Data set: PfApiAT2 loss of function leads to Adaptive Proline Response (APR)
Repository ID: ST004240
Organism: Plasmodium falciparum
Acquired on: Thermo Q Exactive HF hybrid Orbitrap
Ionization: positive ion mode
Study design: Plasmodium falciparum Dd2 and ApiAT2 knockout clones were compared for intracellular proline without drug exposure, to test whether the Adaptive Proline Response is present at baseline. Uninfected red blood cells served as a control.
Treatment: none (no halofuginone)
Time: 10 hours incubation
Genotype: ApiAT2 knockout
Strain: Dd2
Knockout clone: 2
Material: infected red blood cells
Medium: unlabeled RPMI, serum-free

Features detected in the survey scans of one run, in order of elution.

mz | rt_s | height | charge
161.132 | 124 | 2.2e6 | 1
350.305 | 124 | 2.0e6 | 1
370.331 | 124 | 1.8e6 | 1
268.227 | 124 | 1.8e6 | 1
368.315 | 124 | 1.8e6 | 1
123.081 | 124 | 1.7e6 | -
732.445 | 124 | 1.5e6 | 1
155.106 | 124 | 1.3e6 | -
437.373 | 124 | 1.3e6 | 1
151.148 | 124 | 1.3e6 | -
488.358 | 124 | 1.2e6 | 1
133.101 | 124 | 1.2e6 | -
375.154 | 124 | 1.2e6 | 1
532.384 | 124 | 1.2e6 | 1
119.086 | 124 | 1.2e6 | -
324.289 | 124 | 1.2e6 | -
229.193 | 124 | 1.1e6 | -
361.138 | 124 | 1.1e6 | 1
613.264 | 124 | 1.0e6 | 1
121.101 | 124 | 9.8e5 | -
115.076 | 124 | 9.6e5 | -
348.289 | 124 | 9.5e5 | -
215.164 | 124 | 9.5e5 | -
129.091 | 124 | 9.3e5 | -
183.078 | 124 | 9.0e5 | -
147.117 | 124 | 8.9e5 | -
111.081 | 124 | 8.8e5 | -
353.047 | 124 | 8.7e5 | 1
239.200 | 124 | 8.7e5 | -
141.091 | 124 | 8.5e5 | -
347.159 | 124 | 8.2e5 | -
480.295 | 124 | 8.2e5 | 1
97.101 | 124 | 7.9e5 | -
293.195 | 124 | 7.9e5 | -
645.291 | 124 | 7.9e5 | 1
482.228 | 124 | 7.8e5 | -
345.144 | 124 | 7.6e5 | -
151.111 | 124 | 7.4e5 | -
169.122 | 124 | 7.3e5 | -
135.117 | 124 | 6.9e5 | -
101.060 | 124 | 6.8e5 | -
380.336 | 124 | 6.7e5 | -
209.153 | 124 | 6.7e5 | -
267.159 | 124 | 6.4e5 | -
296.258 | 124 | 6.1e5 | -
424.362 | 124 | 6.1e5 | -
165.164 | 124 | 5.7e5 | -
384.310 | 124 | 5.6e5 | -
329.149 | 124 | 5.6e5 | -
298.273 | 124 | 5.4e5 | -
236.162 | 124 | 5.1e5 | -
107.086 | 124 | 5.0e5 | -
391.149 | 124 | 4.9e5 | -
363.310 | 124 | 4.8e5 | -
221.190 | 124 | 4.8e5 | -
165.127 | 124 | 4.8e5 | -
494.192 | 124 | 4.7e5 | -
496.207 | 124 | 4.4e5 | -
282.204 | 124 | 4.4e5 | -
468.389 | 124 | 4.4e5 | -
440.357 | 124 | 4.4e5 | -
581.238 | 124 | 4.3e5 | -
349.293 | 124 | 4.3e5 | -
154.086 | 124 | 4.2e5 | -
599.249 | 124 | 4.2e5 | -
111.117 | 124 | 4.2e5 | -
409.342 | 124 | 4.1e5 | -
450.201 | 124 | 4.1e5 | -
266.172 | 124 | 4.0e5 | -
181.122 | 124 | 4.0e5 | -
471.379 | 124 | 3.9e5 | -
72.043 | 124 | 3.9e5 | -
382.295 | 124 | 3.6e5 | -
386.326 | 124 | 3.6e5 | -
172.169 | 124 | 3.6e5 | -
173.132 | 124 | 3.5e5 | -
183.174 | 124 | 3.4e5 | -
217.162 | 124 | 3.4e5 | -
596.509 | 124 | 3.4e5 | -
540.234 | 124 | 3.4e5 | -
673.285 | 124 | 3.3e5 | -
546.400 | 124 | 3.2e5 | -
502.373 | 124 | 3.1e5 | -
419.351 | 124 | 3.1e5 | -
480.176 | 124 | 3.1e5 | -
458.347 | 124 | 3.0e5 | -
191.143 | 124 | 3.0e5 | -
453.369 | 124 | 3.0e5 | -
317.112 | 124 | 3.0e5 | -
684.560 | 124 | 3.0e5 | -
512.415 | 124 | 3.0e5 | -
225.185 | 124 | 3.0e5 | -
155.046 | 124 | 2.9e5 | -
539.111 | 124 | 2.8e5 | -
279.093 | 124 | 2.7e5 | -
364.284 | 124 | 2.7e5 | -
672.410 | 124 | 3.2e6 | 1
628.383 | 124 | 3.1e6 | 1
109.101 | 124 | 3.0e6 | 1
716.435 | 124 | 2.5e6 | 1
